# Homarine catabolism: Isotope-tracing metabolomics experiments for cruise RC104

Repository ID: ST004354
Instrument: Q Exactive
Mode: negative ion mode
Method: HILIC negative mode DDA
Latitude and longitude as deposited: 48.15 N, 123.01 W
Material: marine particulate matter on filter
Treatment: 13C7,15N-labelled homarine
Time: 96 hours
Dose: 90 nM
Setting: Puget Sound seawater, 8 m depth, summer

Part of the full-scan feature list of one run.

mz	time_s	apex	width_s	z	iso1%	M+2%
141.0002	103	7.9e4	90	-	-	-
445.1896	103	7.6e4	15	-	-	-
321.1702	103	7.4e4	30	-	-	-
145.0508	103	4.4e4	5	-	-	-
259.1336	103	4.0e4	15	-	-	-
173.0220	103	3.4e4	9	-	-	-
179.0340	103	3.2e4	13	-	-	-
339.2170	103	3.0e4	20	-	-	-
319.1393	103	2.0e4	27	-	-	-
311.1397	103	1.7e4	11	-	-	-
141.0909	103	1.4e4	19	-	-	-
61.0360	104	4.3e4	21	-	-	-
151.0753	104	3.8e4	40	-	-	-
212.2365	104	3.2e4	19	-	-	-
391.2120	104	3.1e4	27	-	-	-
223.0887	104	3.0e4	11	-	-	-
607.2419	104	2.8e4	21	-	-	-
315.2170	104	2.5e4	18	-	-	-
283.1546	104	2.1e4	18	-	-	-
207.0291	104	1.9e4	32	-	-	-
135.0346	104	1.4e4	31	-	-	-
375.1653	104	1.4e4	7	-	-	-
381.2277	105	6.7e4	21	1	20	-
251.1284	105	3.8e4	19	-	-	-
263.1285	105	3.1e4	23	-	-	-
177.0911	105	2.9e4	35	-	-	-
247.1334	105	2.5e4	28	-	-	-
61.0096	105	2.0e4	17	-	-	-
373.1996	105	1.9e4	25	-	-	-
253.0714	105	1.8e4	34	-	-	-
134.8638	105	1.7e4	39	-	-	-
137.0960	105	1.7e4	44	-	-	-
497.2388	105	1.6e4	11	-	-	-
325.1652	105	1.6e4	24	-	-	-
136.0392	105	1.5e4	8	-	-	-
205.0864	105	1.4e4	24	-	-	-
311.1860	107	8.9e4	15	1	15	-
147.0835	107	5.3e4	21	-	-	-
205.1228	107	4.4e4	11	-	-	-
159.0063	107	4.3e4	12	-	-	-
335.1496	107	3.2e4	39	-	-	-
233.1177	107	3.2e4	20	-	-	-
446.1929	107	2.0e4	16	-	-	-
499.2541	107	2.0e4	25	-	-	-
167.1067	107	1.9e4	41	-	-	-
191.1068	107	1.8e4	25	-	-	-
335.1859	107	1.7e4	36	-	-	-
323.1131	107	1.4e4	27	-	-	-
193.0498	107	1.4e4	54	-	-	-
425.2538	107	1.4e4	18	-	-	-
197.0810	108	1.1e5	30	-	-	-
393.2278	108	5.1e4	21	1	27	-
179.0703	108	4.7e4	28	-	-	-
181.0496	108	3.6e4	18	-	-	-
377.1601	108	3.0e4	29	-	-	-
210.0905	108	2.0e4	19	-	-	-
144.1099	108	1.8e4	16	-	-	-
331.1313	108	1.5e4	20	-	-	-
110.0360	108	1.4e4	10	-	-	-
363.1809	110	8.8e4	28	1	19	-
214.0748	110	8.3e4	19	2	28	-
253.1077	110	7.4e4	22	-	-	-
212.0176	110	3.6e4	44	-	-	-
314.2082	110	3.2e4	18	-	-	-
212.0254	110	1.9e4	54	-	-	-
267.1599	110	1.9e4	11	-	-	-
196.1700	110	1.6e4	38	-	-	-
183.0653	111	5.0e4	10	-	-	-
121.0646	111	4.3e4	38	-	-	-
225.0760	111	3.9e4	44	-	-	-
225.0067	111	3.7e4	33	-	-	-
275.1286	111	2.2e4	30	-	-	-
353.1964	111	2.1e4	20	-	-	-
126.9037	111	2.0e4	45	-	-	-
322.1737	111	1.8e4	36	-	-	-
351.1445	111	1.8e4	44	-	-	-
107.9328	111	1.7e4	58	-	-	-
281.1027	111	1.7e4	12	-	-	-
185.0268	112	9.7e4	23	-	-	-
61.0169	112	8.4e4	5	-	-	-
207.0114	112	8.3e4	24	-	-	-
209.1175	112	7.0e4	19	-	-	-
324.1892	112	6.6e4	18	-	-	-
211.2790	112	4.0e4	13	-	-	-
273.0977	112	3.8e4	22	-	-	-
135.0803	112	3.3e4	38	-	-	-
229.0886	112	2.9e4	12	-	-	-
169.1225	112	2.1e4	16	-	-	-
329.1238	112	2.1e4	13	-	-	-
307.1546	112	2.0e4	45	-	-	-
125.0959	112	2.0e4	26	-	-	-
243.0960	112	1.8e4	11	-	-	-
133.9435	112	1.3e4	21	-	-	-
61.1150	114	1.0e5	13	-	-	-
183.0112	114	8.4e4	23	-	-	-
327.2173	114	4.5e4	18	-	-	-
123.0439	114	3.7e4	47	-	-	-
457.1896	114	3.7e4	16	-	-	-
112.9842	114	3.4e4	30	-	-	-
61.0357	114	2.2e4	137	-	-	-
249.1127	114	1.7e4	24	-	-	-
62.9928	114	1.3e4	8	-	-	-
145.0507	115	5.7e4	6	-	-	-
379.1756	115	5.3e4	34	1	24	-
407.2070	115	3.0e4	21	-	-	-
157.0503	115	2.3e4	11	-	-	-
159.1016	115	2.2e4	26	-	-	-
160.9531	115	2.1e4	58	-	-	-
242.1756	115	2.0e4	16	-	-	-
333.1186	115	1.9e4	22	-	-	-
155.0338	115	1.6e4	38	-	-	-
393.1552	115	1.5e4	23	-	-	-
133.0646	115	1.4e4	41	-	-	-
180.0657	115	1.4e4	22	-	-	-
212.2386	115	1.4e4	11	-	-	-
281.1390	116	9.7e4	18	1	17	-
199.1331	116	8.6e4	17	-	-	-
61.0364	116	1.9e4	11	-	-	-
338.1687	116	1.6e4	33	-	-	-
340.1842	116	1.5e4	17	-	-	-
158.9552	116	1.5e4	26	-	-	-
309.0975	116	1.3e4	12	-	-	-
227.0919	118	7.4e4	19	-	-	-
263.1397	118	7.1e4	22	1	20	-
293.1391	118	4.6e4	37	-	-	-
99.0438	118	2.8e4	42	-	-	-
221.0812	118	2.3e4	56	-	-	-
344.2185	118	2.2e4	23	-	-	-
109.0281	118	2.1e4	38	-	-	-
145.0858	118	2.1e4	27	-	-	-
385.2451	118	2.1e4	17	-	-	-
141.0181	118	1.9e4	34	-	-	-
175.1118	118	1.8e4	16	-	-	-
173.0445	118	1.8e4	26	-	-	-
307.1184	118	1.6e4	29	-	-	-
125.0231	119	1.1e5	23	1	14	-
261.1274	119	7.1e4	19	-	-	-
97.0281	119	5.4e4	47	-	-	-
153.0910	119	5.2e4	42	-	-	-
219.1020	119	5.0e4	24	-	-	-
371.0648	119	2.1e4	24	-	-	-
417.1675	119	1.7e4	26	-	-	-
210.0852	119	1.7e4	11	-	-	-
381.0885	119	1.6e4	11	-	-	-
94.0366	119	1.6e4	15	-	-	-
401.1729	119	1.6e4	27	-	-	-
125.0595	120	7.8e4	21	-	-	-
111.0438	120	5.7e4	45	-	-	-
255.0870	120	5.5e4	18	-	-	-
291.1234	120	2.4e4	30	-	-	-
227.1282	120	2.4e4	23	-	-	-
61.0017	120	1.9e4	56	-	-	-
244.9053	120	1.5e4	15	-	-	-
199.0063	122	3.3e4	23	-	-	-
230.1584	122	3.3e4	18	-	-	-
178.0500	122	2.2e4	12	-	-	-
251.0920	122	2.1e4	49	-	-	-
289.0846	122	1.6e4	15	-	-	-
355.2122	122	1.6e4	23	-	-	-
265.1571	122	1.4e4	14	-	-	-
179.1068	123	7.1e4	12	-	-	-
419.1741	123	5.3e4	14	-	-	-
163.0390	123	3.7e4	19	-	-	-
159.0836	123	3.1e4	27	-	-	-
151.1117	123	2.8e4	15	-	-	-
210.0807	123	2.6e4	11	-	-	-
165.0183	123	1.8e4	34	-	-	-
217.0415	123	1.6e4	7	-	-	-
391.1525	123	1.4e4	26	-	-	-
63.9912	123	1.3e4	16	-	-	-
229.0804	124	3.8e4	20	-	-	-
61.0165	126	9.2e4	5	-	-	-
300.1928	126	5.7e4	22	-	-	-
207.1019	126	5.4e4	19	-	-	-
237.1127	126	5.3e4	29	-	-	-
133.1010	126	3.4e4	11	-	-	-
253.1440	126	2.0e4	54	-	-	-
316.1662	126	1.7e4	18	-	-	-
130.0578	126	1.6e4	17	-	-	-
180.0326	126	1.6e4	19	-	-	-
337.1653	127	6.7e4	41	-	-	-
375.1291	127	3.5e4	16	-	-	-
202.0746	127	3.0e4	7	-	-	-
372.1605	127	1.8e4	15	-	-	-
153.0182	127	1.7e4	16	-	-	-
145.0508	129	6.8e4	10	-	-	-
107.0431	129	5.5e4	15	-	-	-
111.0550	129	5.1e4	15	-	-	-
99.0186	129	4.7e4	8	-	-	-
133.0507	129	4.7e4	6	-	-	-
149.0596	129	4.4e4	50	-	-	-
121.0506	129	3.8e4	10	-	-	-
185.1174	129	3.4e4	14	-	-	-
114.0183	129	3.3e4	10	-	-	-
371.2294	129	3.1e4	24	-	-	-
196.0243	129	3.0e4	32	-	-	-
334.1768	129	2.7e4	20	-	-	-
159.0658	129	2.5e4	29	-	-	-
515.2489	129	2.4e4	37	-	-	-
162.0661	129	2.2e4	13	-	-	-
409.2225	129	1.7e4	30	-	-	-
153.0546	130	5.9e4	27	-	-	-
417.1585	130	5.0e4	11	-	-	-
305.1238	130	3.9e4	11	-	-	-
351.1021	130	2.2e4	15	-	-	-
397.2226	130	2.0e4	33	-	-	-
317.1966	130	1.3e4	12	-	-	-
373.0804	131	5.8e4	14	-	-	-
330.2031	131	5.4e4	20	1	19	-
136.0504	131	4.2e4	8	-	-	-
146.0235	131	2.9e4	34	-	-	-
401.2399	131	2.6e4	22	-	-	-
121.0394	131	2.2e4	8	-	-	-
146.0712	131	2.2e4	18	-	-	-
186.0776	131	1.9e4	12	-	-	-
93.0080	131	1.7e4	6	-	-	-
174.0550	131	1.7e4	25	-	-	-
136.0392	131	1.3e4	22	-	-	-
315.1446	133	2.2e4	14	-	-	-
343.2121	133	1.7e4	10	-	-	-
61.1149	134	9.0e4	10	-	-	-
211.2792	134	4.0e4	11	-	-	-
105.0543	134	2.5e4	18	-	-	-
391.1984	134	1.9e4	15	-	-	-
152.0342	134	1.5e4	37	-	-	-
223.0606	134	1.4e4	14	-	-	-
224.9844	136	7.3e4	30	-	-	-
279.1235	136	3.3e4	19	-	-	-
327.1346	136	3.0e4	9	-	-	-
161.0961	136	1.8e4	37	-	-	-
442.2665	136	1.4e4	21	-	-	-
197.0830	137	1.0e5	8	2	28	-
165.0910	137	8.1e4	8	-	-	-
247.1118	137	3.4e4	17	-	-	-
147.0804	137	2.7e4	9	-	-	-
245.1026	137	2.5e4	11	-	-	-
625.2526	137	2.3e4	12	-	-	-
217.0709	137	1.8e4	7	-	-	-
92.0202	137	1.3e4	15	-	-	-
131.0701	138	5.9e4	13	-	-	-
145.0508	138	4.8e4	4	-	-	-
212.1321	138	3.0e4	23	-	-	-
319.1522	138	2.2e4	7	-	-	-
212.1229	138	1.4e4	12	-	-	-
173.1173	139	7.6e4	7	-	-	-
109.0645	139	6.8e4	11	-	-	-
127.0388	139	6.5e4	8	-	-	-
111.0802	139	6.5e4	9	-	-	-
363.1293	139	6.5e4	9	-	-	-
357.2139	139	5.3e4	13	1	28	-
135.0439	139	3.7e4	36	-	-	-
125.8990	139	3.1e4	36	-	-	-
205.0863	139	2.0e4	20	-	-	-
93.0000	139	1.5e4	26	-	-	-
211.0969	141	1.1e5	9	-	-	-
227.1395	141	9.4e4	7	-	-	-
351.1293	141	6.1e4	8	-	-	-
428.2508	141	3.7e4	8	-	-	-
147.0651	141	3.5e4	9	-	-	-
107.0489	141	3.4e4	46	-	-	-
327.1809	141	3.2e4	19	-	-	-
193.1073	141	3.2e4	22	-	-	-
225.1602	141	2.7e4	9	-	-	-
157.0494	141	2.6e4	12	-	-	-
127.0752	141	2.6e4	12	-	-	-
61.1154	141	2.5e4	8	-	-	-
191.0705	141	1.6e4	12	-	-	-
183.0654	142	1.1e5	7	-	-	-
137.0596	142	1.0e5	9	-	-	-
213.1125	142	1.0e5	8	-	-	-
355.1759	142	8.7e4	8	-	-	-
171.0652	142	8.4e4	7	-	-	-
413.1813	142	6.5e4	7	-	-	-
316.1252	142	6.1e4	7	2	34	-
225.1125	142	6.1e4	7	-	-	-
223.0968	142	6.0e4	7	-	-	-
353.1603	142	5.3e4	8	-	-	-
139.0389	142	5.2e4	9	-	-	-
309.1341	142	5.2e4	15	-	-	-
395.1707	142	4.7e4	7	-	-	-
236.0884	142	4.5e4	5	-	-	-
203.0831	142	4.4e4	5	-	-	-
286.1769	142	4.4e4	8	-	-	-
185.0810	142	4.0e4	25	-	-	-
458.2615	142	3.7e4	9	-	-	-
364.1875	142	3.4e4	15	-	-	-
350.1718	142	3.4e4	11	-	-	-
138.0184	142	3.4e4	34	-	-	-
151.0389	142	3.3e4	22	-	-	-
239.0920	142	3.2e4	13	-	-	-
257.1027	142	3.1e4	9	-	-	-
387.2246	142	3.1e4	13	-	-	-
83.0125	142	3.0e4	26	-	-	-
113.0595	142	2.9e4	15	-	-	-
295.1182	142	2.9e4	8	-	-	-
221.1176	142	2.6e4	9	-	-	-
417.2349	142	2.5e4	8	-	-	-
321.1186	142	2.4e4	8	-	-	-
187.0966	142	2.3e4	18	-	-	-
265.1079	142	2.3e4	9	-	-	-
229.0501	142	2.2e4	5	-	-	-
329.1601	142	2.2e4	5	-	-	-
99.0074	142	2.2e4	16	-	-	-
366.1214	142	2.0e4	7	-	-	-
137.0232	142	2.0e4	30	-	-	-
129.0181	142	1.7e4	12	-	-	-
255.1234	143	1.1e5	5	-	-	-
391.1429	143	1.1e5	5	-	-	-
272.1614	143	1.1e5	7	-	-	-
332.1386	143	1.0e5	7	-	-	-
327.1445	143	9.5e4	5	-	-	-
399.2020	143	9.3e4	5	-	-	-
455.1227	143	9.1e4	4	-	-	-
199.0968	143	8.8e4	7	-	-	-
363.1215	143	8.7e4	4	-	-	-
167.0703	143	8.3e4	20	-	-	-
253.1076	143	8.3e4	5	-	-	-
143.0702	143	8.0e4	9	-	-	-
203.0554	143	7.8e4	5	-	-	-
199.0605	143	7.0e4	7	-	-	-
245.0662	143	6.3e4	11	-	-	-
279.1347	143	6.2e4	4	-	-	-
153.0311	143	5.9e4	5	-	-	-
302.1718	143	5.8e4	5	-	-	-
139.0752	143	5.8e4	10	-	-	-
271.1186	143	5.0e4	8	-	-	-
533.2598	143	4.9e4	7	-	-	-
229.1076	143	4.8e4	4	-	-	-
265.1191	143	4.8e4	7	-	-	-
207.1019	143	4.6e4	5	-	-	-
95.0489	143	4.5e4	8	-	-	-
241.1076	143	4.5e4	8	-	-	-
297.1339	143	4.1e4	12	-	-	-
269.1027	143	4.0e4	8	-	-	-
373.2088	143	3.9e4	5	-	-	-
235.0972	143	3.8e4	19	-	-	-
267.1235	143	3.7e4	12	-	-	-
123.0803	143	3.6e4	7	-	-	-
411.1656	143	3.6e4	10	-	-	-
79.9560	143	3.6e4	8	-	-	-
365.1183	143	3.5e4	7	-	-	-
187.0604	143	3.3e4	5	-	-	-
227.0557	143	3.3e4	5	-	-	-
161.0810	143	3.2e4	9	-	-	-
357.1916	143	3.2e4	5	-	-	-
444.2458	143	3.2e4	5	-	-	-
83.0489	143	3.1e4	9	-	-	-
285.1341	143	3.1e4	4	-	-	-
283.1183	143	3.0e4	11	-	-	-
97.0645	143	2.9e4	11	-	-	-
414.2353	143	2.8e4	5	-	-	-
347.1262	143	2.7e4	11	-	-	-
165.0547	143	2.7e4	49	-	-	-
369.1549	143	2.5e4	8	-	-	-
221.0923	143	2.4e4	5	-	-	-
81.0332	143	2.3e4	8	-	-	-
655.2279	143	2.0e4	5	-	-	-
407.1930	143	1.9e4	7	-	-	-
415.1969	143	1.9e4	5	-	-	-
531.2439	143	1.4e4	27	-	-	-
253.0924	145	9.3e4	12	-	-	-
403.1427	145	7.6e4	5	-	-	-
223.0804	145	6.3e4	5	-	-	-
61.0361	145	4.3e4	22	-	-	-
277.1223	145	2.8e4	7	-	-	-
132.8666	145	2.7e4	36	-	-	-
87.0074	145	2.0e4	39	-	-	-
267.0871	145	1.5e4	23	-	-	-
393.1762	146	7.3e4	9	-	-	-
258.1456	146	2.7e4	7	-	-	-
98.9544	148	6.7e4	15	-	-	-
61.0165	148	5.1e4	9	-	-	-
177.0772	148	1.5e4	23	-	-	-
134.8636	148	1.4e4	38	-	-	-
119.0237	148	1.4e4	23	-	-	-
145.0508	149	8.0e4	16	-	-	-
65.0132	149	6.2e4	10	-	-	-
74.9924	149	5.2e4	33	-	-	-
105.9346	149	3.9e4	143	-	-	-
157.0509	149	2.9e4	8	-	-	-
93.0081	149	2.8e4	6	-	-	-
147.0663	149	2.5e4	7	-	-	-
100.0390	149	2.4e4	74	-	-	-
140.9644	149	2.2e4	35	-	-	-
66.0084	149	2.1e4	12	-	-	-
94.9124	149	1.9e4	48	-	-	-
175.0616	149	1.7e4	13	-	-	-
109.0093	150	4.0e4	27	-	-	-
157.0105	150	1.4e4	9	-	-	-
123.9008	152	6.6e4	278	-	-	-
107.9328	152	2.1e4	8	-	-	-
170.0812	152	1.4e4	25	-	-	-
95.9843	153	1.5e4	32	-	-	-
125.8978	154	2.3e4	33	-	-	-
115.0055	155	1.6e4	32	-	-	-
82.0397	157	1.1e5	31	-	-	-
105.0445	157	7.4e4	16	-	-	-
136.0504	157	5.6e4	8	-	-	-
150.0661	157	4.5e4	19	-	-	-
138.0661	157	2.9e4	16	-	-	-
